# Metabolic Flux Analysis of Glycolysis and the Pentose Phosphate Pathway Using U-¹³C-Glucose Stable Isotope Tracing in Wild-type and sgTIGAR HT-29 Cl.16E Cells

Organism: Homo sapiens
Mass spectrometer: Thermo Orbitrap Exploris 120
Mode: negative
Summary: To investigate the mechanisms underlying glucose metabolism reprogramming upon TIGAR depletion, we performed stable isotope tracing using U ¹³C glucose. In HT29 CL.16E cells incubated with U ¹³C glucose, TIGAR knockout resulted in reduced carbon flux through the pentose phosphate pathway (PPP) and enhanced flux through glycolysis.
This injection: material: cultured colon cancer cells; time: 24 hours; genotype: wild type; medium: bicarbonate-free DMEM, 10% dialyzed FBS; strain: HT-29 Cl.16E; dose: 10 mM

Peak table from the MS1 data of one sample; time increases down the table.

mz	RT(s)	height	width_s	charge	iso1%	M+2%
234.9838	25	4.0e5	1	-	-	-
106.0411	25	4.0e5	1	-	-	-
101.0608	25	3.2e5	14	-	-	-
339.2684	25	2.5e5	3	-	-	-
212.0751	25	2.5e5	3	-	-	-
150.0019	25	2.5e5	1	-	-	-
241.0871	25	2.4e5	2	-	-	-
738.5083	25	2.3e5	2	-	-	-
135.0452	26	1.4e6	2	-	-	-
168.9894	26	1.1e6	25	-	-	-
319.2279	26	8.7e5	3	-	-	-
211.1704	26	7.2e5	3	-	-	-
714.5080	26	6.1e5	4	1	60	-
314.2160	26	6.0e5	3	-	-	-
151.0401	26	5.7e5	1	-	-	-
207.1390	26	5.4e5	4	-	-	-
211.2106	26	4.1e5	2	-	-	-
255.1967	26	3.7e5	3	-	-	-
237.1860	26	3.7e5	3	-	-	-
362.2911	26	3.6e5	2	-	-	-
441.2706	26	3.2e5	2	-	-	-
413.2092	26	3.2e5	4	-	-	-
283.2279	26	3.2e5	3	-	-	-
293.2123	26	3.2e5	4	-	-	-
239.2331	26	3.0e5	2	-	-	-
776.5444	26	2.8e5	3	-	-	-
742.5388	26	2.8e5	5	-	-	-
843.5899	26	2.3e5	4	-	-	-
700.5278	26	2.2e5	4	-	-	-
589.3438	26	2.2e5	2	-	-	-
772.5627	26	2.1e5	3	-	-	-
224.0565	26	9.9e5	1	-	-	-
341.2752	26	3.7e5	4	-	-	-
281.1734	26	3.6e5	2	-	-	-
209.2039	26	2.7e5	2	-	-	-
859.6568	26	2.3e5	4	-	-	-
382.2963	26	2.3e5	4	-	-	-
121.0295	26	2.0e6	1	-	-	-
185.1546	26	1.4e6	2	1	21	-
388.2704	26	4.7e5	3	-	-	-
209.0853	26	2.5e5	1	-	-	-
311.2228	26	5.7e5	4	-	-	-
94.0047	26	4.9e5	1	-	-	-
223.1703	26	3.6e5	5	-	-	-
285.1344	26	3.2e5	3	-	-	-
273.1344	26	2.9e5	2	-	-	-
373.1444	26	2.6e5	4	-	-	-
270.2156	27	6.2e5	4	-	-	-
314.1035	27	2.4e5	2	-	-	-
281.1430	27	3.9e5	2	-	-	-
224.1656	27	2.9e5	2	-	-	-
356.2806	27	2.6e5	5	-	-	-
197.1547	27	8.5e5	5	-	-	-
167.0615	27	6.1e5	2	-	-	-
313.1810	27	4.9e5	3	1	25	-
328.1190	27	3.9e5	2	-	-	-
129.0557	28	2.9e5	3	-	-	-
84.9907	28	2.5e5	2	-	-	-
277.1446	28	1.4e6	2	1	17	9
230.9969	28	7.4e5	1	-	-	-
249.1496	28	6.1e5	2	1	18	-
609.3604	28	3.5e5	4	-	-	-
241.1810	28	3.3e5	2	-	-	-
183.0047	28	1.4e6	1	-	-	-
172.1424	28	5.5e5	2	-	-	-
182.0095	28	4.2e5	1	-	-	-
181.1726	28	2.6e5	2	-	-	-
257.2122	28	2.1e5	4	-	-	-
251.1653	28	1.8e6	2	1	17	-
241.0731	28	1.6e6	2	1	12	-
273.6289	28	3.1e5	3	-	-	-
283.1339	28	2.7e5	2	-	-	-
371.0595	28	2.2e5	2	-	-	-
93.0094	29	1.6e6	1	-	-	-
162.9824	29	8.7e5	1	-	-	-
253.1234	29	6.6e5	2	1	17	43
313.2385	29	5.5e5	6	1	21	-
315.1966	29	3.8e5	3	1	31	-
227.1653	29	3.6e5	4	-	-	-
608.3570	29	1.0e6	5	-	-	-
273.1272	29	1.0e6	5	-	-	-
295.1340	29	8.8e5	3	1	22	-
183.1390	29	5.6e5	4	1	19	-
761.5819	29	4.9e5	5	1	52	-
135.0452	29	4.2e5	1	-	-	-
309.1706	29	4.2e5	4	-	-	-
236.1054	29	2.1e6	2	1	14	-
221.1547	29	1.2e6	2	1	14	-
580.3258	29	7.5e5	4	1	26	-
283.1915	29	4.6e5	4	1	16	-
759.5659	29	4.3e5	5	-	-	-
315.2541	29	4.1e5	4	-	-	-
378.1533	29	3.1e5	2	-	-	-
220.1468	29	2.3e5	2	-	-	-
169.1234	30	3.7e5	3	-	-	-
98.9491	30	2.1e5	1	-	-	-
239.1263	30	1.0e6	2	1	10	-
237.1860	30	5.6e5	2	1	16	-
281.1758	30	4.1e5	2	1	17	-
557.3009	30	2.2e5	5	-	-	-
552.2733	31	1.1e6	4	-	-	-
213.1496	31	5.5e5	4	1	14	-
414.2133	31	4.9e5	3	1	24	-
281.1184	31	2.7e5	2	1	23	-
373.1040	31	2.1e5	2	-	-	-
172.0404	31	4.6e5	1	-	-	-
555.2823	31	3.9e5	4	-	-	-
269.1395	32	1.6e6	2	1	16	-
556.2865	32	6.7e5	4	-	-	-
193.0904	32	5.2e5	1	-	-	-
529.2774	32	5.0e5	4	-	-	-
553.2767	32	3.9e5	4	-	-	-
558.3030	32	3.7e5	5	1	29	-
72.9931	32	3.5e5	2	-	-	-
297.1133	32	2.9e5	2	-	-	-
203.0020	32	2.7e5	1	-	-	-
244.1377	32	2.1e5	2	-	-	-
270.2075	32	6.4e5	2	-	-	-
225.1496	32	4.7e5	3	1	13	-
530.2895	32	2.4e5	5	-	-	-
273.1343	32	2.4e5	2	-	-	-
129.0558	32	1.2e6	1	-	-	-
285.2072	32	4.3e5	3	-	-	-
289.1657	32	2.2e5	1	-	-	-
528.2734	32	1.9e6	4	-	-	-
506.2889	32	1.4e6	4	1	28	7
201.1132	32	6.7e5	1	-	-	-
532.2868	32	6.5e5	4	-	-	-
300.0878	32	5.0e5	2	-	-	-
125.0972	32	4.8e5	1	-	-	-
134.8947	32	4.1e5	3	-	-	-
786.5294	32	3.8e5	3	-	-	-
509.2885	32	3.8e5	2	-	-	-
387.2541	32	3.7e5	2	-	-	-
583.3363	32	3.6e5	2	1	39	-
759.5015	32	2.7e5	2	-	-	-
838.5427	32	2.1e5	2	-	-	-
583.3712	33	1.7e6	2	1	28	25
526.2576	33	1.6e6	3	1	31	-
582.3791	33	1.5e6	2	-	-	-
478.2576	33	9.1e5	2	1	27	-
566.3835	33	7.1e5	2	1	52	-
506.3251	33	6.6e5	2	1	29	-
569.3980	33	6.6e5	2	-	-	-
492.3461	33	6.4e5	4	1	24	-
199.1340	33	6.3e5	2	-	-	-
297.1344	33	6.3e5	1	-	-	-
626.3464	33	5.9e5	2	1	37	-
602.3466	33	5.6e5	2	1	30	-
628.3625	33	5.5e5	2	1	36	-
538.3517	33	5.1e5	3	1	33	-
835.5348	33	4.9e5	2	1	85	42
530.2702	33	4.8e5	3	-	-	-
215.1653	33	4.8e5	1	-	-	-
256.1918	33	4.2e5	2	-	-	-
335.1477	33	4.2e5	1	-	-	-
570.4009	33	4.0e5	2	-	-	-
531.2835	33	3.9e5	4	-	-	-
568.3628	33	3.7e5	2	-	-	-
760.5140	33	3.5e5	2	1	72	-
758.4979	33	3.2e5	2	-	-	-
662.3652	33	3.2e5	2	1	27	-
787.5331	33	3.2e5	3	-	-	-
599.4249	33	3.2e5	2	-	-	-
604.3626	33	3.1e5	2	-	-	-
529.2671	33	2.9e5	2	-	-	-
850.5770	33	2.8e5	2	1	53	104
267.1027	33	2.8e5	1	-	-	-
504.2734	33	2.8e5	3	1	29	-
367.1551	33	2.5e5	2	-	-	-
807.5034	33	2.5e5	2	-	-	-
601.4308	33	2.5e5	2	-	-	-
864.5589	33	2.4e5	2	1	56	65
824.5606	33	2.4e5	2	1	37	84
201.1496	33	2.2e5	3	-	-	-
359.0884	33	2.2e5	2	-	-	-
854.5967	33	2.1e5	2	-	-	-
324.2181	33	2.1e5	1	-	-	-
540.3673	33	1.5e6	2	1	32	-
303.0641	33	1.4e6	1	1	11	33
480.3096	33	1.2e6	2	1	24	11
557.3566	33	1.1e6	2	1	27	15
329.2334	33	1.0e6	2	1	18	-
571.4043	33	1.0e6	2	1	34	84
464.3148	33	8.8e5	2	1	25	-
277.0176	33	6.8e5	1	-	-	-
563.3468	33	5.6e5	2	-	-	-
187.1340	33	5.4e5	2	-	-	-
401.0878	33	5.1e5	1	-	-	-
578.3464	33	4.9e5	2	1	36	-
163.0612	33	4.7e5	1	-	-	-
537.3312	33	4.7e5	2	1	27	-
287.2228	33	4.7e5	2	-	-	-
211.1340	33	4.4e5	8	-	-	-
568.3963	33	4.4e5	2	-	-	-
566.3457	33	3.9e5	2	1	33	-
198.0772	33	3.5e5	1	-	-	-
557.4241	33	3.4e5	2	1	43	-
249.0322	33	3.3e5	1	-	-	-
559.4307	33	3.3e5	2	-	-	-
